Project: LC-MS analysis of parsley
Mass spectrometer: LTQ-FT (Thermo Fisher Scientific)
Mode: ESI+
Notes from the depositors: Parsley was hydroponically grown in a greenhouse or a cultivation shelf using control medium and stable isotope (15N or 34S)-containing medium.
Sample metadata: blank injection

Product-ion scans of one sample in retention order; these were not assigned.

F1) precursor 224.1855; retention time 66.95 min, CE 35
-----
1) 208.1065;14%
2) 207.0542;74%
3) 200.9070;6%
4) 182.8954;100%
-----

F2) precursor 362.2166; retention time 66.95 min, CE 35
-----
1) 345.3556;23%
2) 344.1875;100%
3) 327.0790;17%
4) 326.1024;29%
5) 318.2791;16%
6) 312.8349;15%
7) 309.0277;18%
8) 305.3112;20%
9) 299.2526;17%
10) 137.1517;18%
-----

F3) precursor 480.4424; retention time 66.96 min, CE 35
-----
1) 463.1105;58%
2) 462.2530;100%
3) 446.1896;28%
4) 445.1159;39%
5) 444.2783;24%
6) 434.2406;41%
7) 421.2721;32%
8) 393.4338;26%
9) 338.2082;26%
10) 248.8626;33%
-----

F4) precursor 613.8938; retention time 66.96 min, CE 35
-----
1) 595.3967;98%
2) 577.8928;67%
3) 553.8531;33%
4) 525.5041;100%
5) 483.1190;26%
6) 395.3006;31%
7) 357.4201;28%
8) 323.1988;30%
9) 314.0906;25%
10) 281.2279;39%
-----

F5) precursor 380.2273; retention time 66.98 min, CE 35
-----
1) 376.3564;7%
2) 363.2227;10%
3) 362.2652;100%
4) 344.8700;10%
5) 338.9000;14%
6) 322.3183;7%
7) 320.3234;10%
8) 269.7455;8%
9) 240.2769;7%
10) 208.0201;4%
-----

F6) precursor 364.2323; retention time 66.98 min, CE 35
-----
1) 346.4232;100%
2) 336.2009;33%
3) 332.9282;8%
4) 307.2549;8%
5) 305.0358;9%
6) 304.0666;19%
7) 276.2323;10%
8) 238.0669;12%
9) 194.0822;12%
10) 153.0325;10%
-----

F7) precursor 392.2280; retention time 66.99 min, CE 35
-----
1) 375.1501;22%
2) 374.2183;22%
3) 356.3667;8%
4) 343.0828;8%
5) 279.9639;19%
6) 278.9531;13%
7) 167.9356;6%
8) 167.0182;23%
9) 150.0089;32%
10) 148.9757;100%
-----

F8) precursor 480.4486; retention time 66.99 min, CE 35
-----
1) 471.2249;12%
2) 463.2931;100%
3) 462.2596;30%
4) 444.8253;17%
5) 438.8360;18%
6) 434.1689;19%
7) 423.4563;14%
8) 400.9484;13%
9) 322.1316;16%
10) 265.1900;13%
-----

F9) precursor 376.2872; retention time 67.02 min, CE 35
-----
1) 359.2726;40%
2) 358.3287;100%
3) 340.8232;42%
4) 302.0338;21%
5) 291.1704;7%
6) 290.0336;11%
7) 229.1576;7%
8) 212.9874;10%
9) 169.2215;11%
10) 113.0862;10%
-----

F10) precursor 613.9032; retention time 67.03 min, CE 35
-----
1) 596.4075;100%
2) 595.3226;54%
3) 575.7900;36%
4) 539.4199;35%
5) 527.5079;26%
6) 438.3950;48%
7) 425.2842;34%
8) 351.3589;43%
9) 326.8564;34%
10) 212.1281;27%
-----

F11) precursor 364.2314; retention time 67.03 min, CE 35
-----
1) 350.0037;9%
2) 347.2928;21%
3) 346.2142;100%
4) 328.2303;5%
5) 319.3354;13%
6) 317.8834;8%
7) 304.3519;5%
8) 301.0660;6%
9) 140.8705;5%
10) 121.0795;6%
-----

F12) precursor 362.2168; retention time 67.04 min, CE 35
-----
1) 353.2141;61%
2) 345.3434;40%
3) 334.3271;36%
4) 332.8998;33%
5) 331.1534;32%
6) 326.3230;100%
7) 317.8627;33%
8) 313.2504;36%
9) 287.8098;56%
10) 191.0426;71%
-----

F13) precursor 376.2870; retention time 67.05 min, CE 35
-----
1) 359.1763;93%
2) 358.3490;91%
3) 341.2885;100%
4) 330.3494;21%
5) 317.2811;15%
6) 312.7003;16%
7) 293.2831;20%
8) 231.0178;22%
9) 223.0070;16%
10) 130.8584;15%
-----

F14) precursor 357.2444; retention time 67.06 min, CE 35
-----
1) 339.2422;100%
2) 321.1852;10%
3) 263.2469;5%
-----

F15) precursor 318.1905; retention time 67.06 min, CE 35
-----
1) 300.9993;100%
2) 300.1910;46%
3) 287.0212;7%
4) 282.9767;30%
5) 270.1413;12%
6) 182.9564;11%
7) 169.1573;15%
8) 141.0565;8%
9) 123.1356;8%
10) 112.9227;7%
-----

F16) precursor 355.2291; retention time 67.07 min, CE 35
-----
1) 337.1710;100%
2) 319.2578;6%
3) 313.9436;16%
-----

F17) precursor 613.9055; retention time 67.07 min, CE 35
-----
1) 596.2570;85%
2) 553.4260;57%
3) 525.5745;61%
4) 455.3294;51%
5) 379.3727;80%
6) 355.0414;90%
7) 350.9102;100%
8) 325.1368;63%
9) 295.0010;77%
10) 255.2628;48%
-----

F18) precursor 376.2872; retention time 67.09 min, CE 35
-----
1) 340.8716;100%
2) 334.8930;36%
3) 327.2245;73%
4) 319.2888;33%
5) 318.2006;26%
6) 316.8760;36%
7) 313.1079;41%
8) 276.9908;32%
9) 153.0458;42%
10) 141.1701;30%
-----

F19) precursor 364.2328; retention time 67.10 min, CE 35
-----
1) 347.0852;15%
2) 346.2337;100%
3) 328.2844;17%
4) 310.6688;11%
5) 307.1613;7%
6) 291.3349;7%
7) 280.2513;7%
8) 277.1158;8%
9) 203.1887;7%
10) 113.0605;13%
-----

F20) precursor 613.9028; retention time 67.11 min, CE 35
-----
1) 596.5714;79%
2) 595.0914;100%
3) 553.6487;91%
4) 539.3835;45%
5) 514.4650;48%
6) 513.3777;58%
7) 421.2939;50%
8) 307.1605;49%
9) 281.2343;99%
10) 206.9973;98%
-----

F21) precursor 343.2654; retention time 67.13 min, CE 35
-----
1) 325.2272;100%
-----

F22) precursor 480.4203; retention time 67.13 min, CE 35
-----
1) 463.3950;100%
2) 462.1827;80%
3) 445.0554;26%
4) 443.7177;23%
5) 422.3080;49%
6) 421.4991;21%
7) 397.4596;19%
8) 393.3120;25%
9) 376.3064;30%
10) 322.2765;35%
-----

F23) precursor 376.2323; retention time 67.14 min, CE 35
-----
1) 359.2184;86%
2) 358.4240;100%
3) 345.0269;34%
4) 341.2508;64%
5) 324.8585;17%
6) 293.0327;21%
7) 193.2181;19%
8) 165.0112;21%
9) 137.1747;19%
10) 113.0735;15%
-----

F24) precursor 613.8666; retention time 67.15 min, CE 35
-----
1) 595.8981;100%
2) 567.3755;37%
3) 556.3930;36%
4) 523.3746;43%
5) 483.3256;34%
6) 465.3193;50%
7) 439.1356;32%
8) 423.2394;45%
9) 399.3257;46%
10) 367.2762;50%
-----

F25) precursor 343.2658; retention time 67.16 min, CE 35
-----
1) 325.1875;100%
2) 307.2780;5%
-----

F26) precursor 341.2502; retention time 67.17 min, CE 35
-----
1) 323.2981;100%
2) 135.1497;5%
-----

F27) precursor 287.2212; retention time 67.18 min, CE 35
-----
1) 269.1707;100%
2) 267.9870;25%
3) 255.1999;71%
4) 244.1428;10%
5) 241.2609;28%
6) 226.9882;16%
7) 224.9554;82%
8) 223.0183;88%
9) 174.9059;49%
10) 124.9355;20%
-----

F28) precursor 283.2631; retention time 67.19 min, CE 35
-----
1) 267.0655;19%
2) 265.1967;100%
3) 247.2013;57%
4) 237.1652;21%
5) 165.0062;11%
6) 149.0952;12%
7) 135.0163;20%
8) 121.0132;15%
9) 109.0204;14%
10) 94.9789;29%
-----

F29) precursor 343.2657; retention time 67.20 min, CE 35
-----
1) 325.2264;100%
2) 307.2317;5%
-----

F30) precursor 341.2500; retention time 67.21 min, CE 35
-----
1) 323.2457;100%
2) 247.1355;5%
-----

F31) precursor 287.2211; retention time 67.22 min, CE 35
-----
1) 273.0845;33%
2) 269.2002;77%
3) 255.1972;98%
4) 240.9981;37%
5) 224.9615;100%
6) 222.9836;39%
7) 189.0111;17%
8) 187.0191;24%
9) 177.0978;27%
10) 124.8672;28%
-----

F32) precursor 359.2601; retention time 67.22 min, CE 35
-----
1) 341.2149;100%
2) 323.1559;17%
3) 313.2204;6%
4) 285.0260;5%
5) 265.2421;5%
6) 251.2474;9%
7) 233.9905;5%
8) 210.9530;5%
9) 121.0973;4%
-----

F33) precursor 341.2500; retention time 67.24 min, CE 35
-----
1) 323.3320;100%
2) 247.1726;4%
-----

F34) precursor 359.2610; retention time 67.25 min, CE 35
-----
1) 341.3715;100%
2) 331.0938;5%
3) 323.2244;27%
4) 317.8083;11%
5) 313.2466;7%
6) 271.0610;4%
7) 265.3319;5%
8) 254.0928;5%
9) 215.1039;4%
-----

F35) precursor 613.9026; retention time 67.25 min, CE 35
-----
1) 596.2543;73%
2) 595.1793;82%
3) 578.6047;60%
4) 564.3142;44%
5) 525.5334;59%
6) 437.2706;100%
7) 369.3760;76%
8) 318.2685;40%
9) 294.9373;81%
10) 209.1154;73%
-----

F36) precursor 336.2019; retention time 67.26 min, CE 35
-----
1) 319.0695;60%
2) 318.1367;100%
3) 295.1048;10%
4) 260.7622;36%
5) 124.8686;11%
6) 123.0265;51%
7) 120.9604;12%
8) 115.0704;35%
9) 112.9216;13%
10) 97.0051;17%
-----

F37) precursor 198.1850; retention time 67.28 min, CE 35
-----
1) 120.9419;76%
2) 114.0036;39%
3) 111.0313;44%
4) 107.0173;57%
5) 100.0068;46%
6) 96.9752;100%
7) 94.8776;66%
8) 93.0044;47%
9) 80.9588;59%
10) 69.0014;56%
-----

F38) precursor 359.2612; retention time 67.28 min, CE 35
-----
1) 341.1827;100%
2) 323.2193;16%
3) 318.1341;5%
4) 312.9725;5%
5) 251.2550;5%
-----

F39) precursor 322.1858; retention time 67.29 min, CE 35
-----
1) 305.2434;41%
2) 304.1891;100%
3) 293.9333;13%
4) 287.1638;12%
5) 280.1661;13%
6) 279.0721;13%
7) 275.8893;20%
8) 237.2386;12%
9) 110.9430;27%
10) 99.0885;11%
-----

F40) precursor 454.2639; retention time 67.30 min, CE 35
-----
1) 436.1584;100%
2) 419.2376;31%
3) 418.5068;20%
4) 408.0964;23%
5) 402.7609;21%
6) 394.2514;28%
7) 283.2517;20%
8) 281.1430;27%
9) 181.1832;20%
10) 153.9979;18%
-----

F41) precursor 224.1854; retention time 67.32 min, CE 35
-----
1) 208.1092;24%
2) 206.9926;88%
3) 200.8734;4%
4) 182.9177;100%
5) 178.0875;4%
-----

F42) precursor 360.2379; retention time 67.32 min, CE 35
-----
1) 342.9395;56%
2) 342.3006;100%
3) 324.3351;62%
4) 289.1980;12%
5) 275.0496;13%
6) 265.9995;12%
7) 252.7663;14%
8) 224.9951;13%
9) 161.8728;12%
10) 154.9781;10%
-----

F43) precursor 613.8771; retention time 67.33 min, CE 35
-----
1) 595.3860;100%
2) 573.1401;31%
3) 555.2414;42%
4) 539.3025;34%
5) 495.3375;38%
6) 483.3152;23%
7) 466.0411;39%
8) 397.4084;34%
9) 355.1082;25%
10) 317.2745;30%
-----

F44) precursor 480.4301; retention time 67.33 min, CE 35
-----
1) 465.1778;39%
2) 463.2727;95%
3) 461.8517;100%
4) 450.3869;67%
5) 448.4895;45%
6) 422.4527;55%
7) 421.2259;62%
8) 393.3837;78%
9) 228.8978;37%
10) 181.1854;49%
-----

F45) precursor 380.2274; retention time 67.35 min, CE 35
-----
1) 363.2419;36%
2) 362.1751;100%
3) 359.9370;8%
4) 345.1527;17%
5) 344.0909;11%
6) 317.1396;9%
7) 292.1301;15%
8) 219.0305;11%
9) 176.1198;8%
10) 154.9950;11%
-----

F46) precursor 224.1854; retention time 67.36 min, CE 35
-----
1) 207.9992;21%
2) 207.0009;77%
3) 200.8616;6%
4) 182.9218;100%
-----

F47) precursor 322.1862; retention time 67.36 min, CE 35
-----
1) 305.0364;22%
2) 304.2092;100%
3) 303.2797;16%
4) 286.1557;17%
5) 280.9995;18%
6) 278.0831;13%
7) 219.9611;11%
8) 169.1108;10%
9) 157.1293;9%
10) 111.0950;17%
-----

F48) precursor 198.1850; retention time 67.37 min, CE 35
-----
1) 120.8988;44%
2) 110.9714;45%
3) 107.0652;47%
4) 100.0331;34%
5) 96.9500;100%
6) 94.9956;47%
7) 93.0222;46%
8) 82.9732;96%
9) 80.9012;47%
10) 68.9413;52%
-----

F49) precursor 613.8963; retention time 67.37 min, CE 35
-----
1) 595.2815;100%
2) 555.2454;81%
3) 499.3743;60%
4) 436.4761;32%
5) 413.3364;45%
6) 358.0732;31%
7) 337.0460;35%
8) 311.2231;31%
9) 262.3152;37%
10) 237.2448;33%
-----

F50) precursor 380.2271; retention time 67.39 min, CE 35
-----
1) 363.1177;28%
2) 362.3048;100%
3) 350.0919;9%
4) 346.3189;9%
5) 345.2407;11%
6) 344.2372;7%
7) 339.0911;14%
8) 330.1133;8%
9) 292.3258;14%
10) 192.8605;7%
-----

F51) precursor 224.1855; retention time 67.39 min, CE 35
-----
1) 208.0591;22%
2) 206.9699;79%
3) 200.8678;7%
4) 182.7932;100%
-----

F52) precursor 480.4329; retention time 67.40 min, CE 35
-----
1) 463.2746;100%
2) 462.5113;91%
3) 461.5054;18%
4) 447.9255;38%
5) 445.1962;39%
6) 444.5432;35%
7) 434.1820;45%
8) 423.2298;28%
9) 421.1545;20%
10) 208.9127;29%
-----

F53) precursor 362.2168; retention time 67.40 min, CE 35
-----
1) 347.1931;22%
2) 343.8958;100%
3) 336.3797;25%
4) 333.9332;33%
5) 320.0327;22%
6) 302.2321;30%
7) 270.2869;40%
8) 225.2633;21%
9) 112.9398;25%
10) 109.0843;18%
-----

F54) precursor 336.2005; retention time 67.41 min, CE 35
-----
1) 318.9970;91%
2) 318.1660;100%
3) 308.9106;12%
4) 301.3240;14%
5) 261.9655;12%
6) 251.2500;14%
7) 243.1141;20%
8) 222.1096;22%
9) 169.1107;13%
10) 122.9809;50%
-----

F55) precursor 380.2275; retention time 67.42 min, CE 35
-----
1) 363.1420;34%
2) 362.2376;100%
3) 344.9492;9%
4) 340.0160;6%
5) 336.9763;5%
6) 330.9053;8%
7) 307.0035;11%
8) 302.2478;15%
9) 291.1378;4%
10) 112.8473;5%
-----

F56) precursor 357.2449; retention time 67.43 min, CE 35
-----
1) 339.2837;100%
2) 321.1475;9%
-----

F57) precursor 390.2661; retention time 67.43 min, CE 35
-----
1) 373.2179;69%
2) 372.0982;73%
3) 355.2821;32%
4) 342.2913;29%
5) 341.3680;100%
6) 315.9068;36%
7) 279.3344;42%
8) 208.9973;22%
9) 169.0360;69%
10) 123.0658;46%
-----

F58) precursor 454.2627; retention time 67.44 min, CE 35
-----
1) 437.1787;63%
2) 436.3560;100%
3) 435.7205;46%
4) 418.9720;18%
5) 408.2234;49%
6) 344.9584;11%
7) 323.0345;13%
8) 249.2307;11%
9) 207.1458;10%
10) 196.0358;13%
-----

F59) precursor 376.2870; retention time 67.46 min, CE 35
-----
1) 359.2072;51%
2) 358.3871;100%
3) 341.1312;63%
4) 334.7355;17%
5) 327.2051;12%
6) 322.7677;19%
7) 317.9002;14%
8) 311.8290;15%
9) 292.0382;14%
10) 112.9110;27%
-----

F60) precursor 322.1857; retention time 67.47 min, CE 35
-----
1) 304.9014;42%
2) 304.0795;100%
3) 287.2250;18%
4) 280.9595;28%
5) 275.8266;18%
6) 263.7992;37%
7) 156.9946;9%
8) 126.9542;9%
9) 111.0312;32%
10) 98.9289;18%
-----
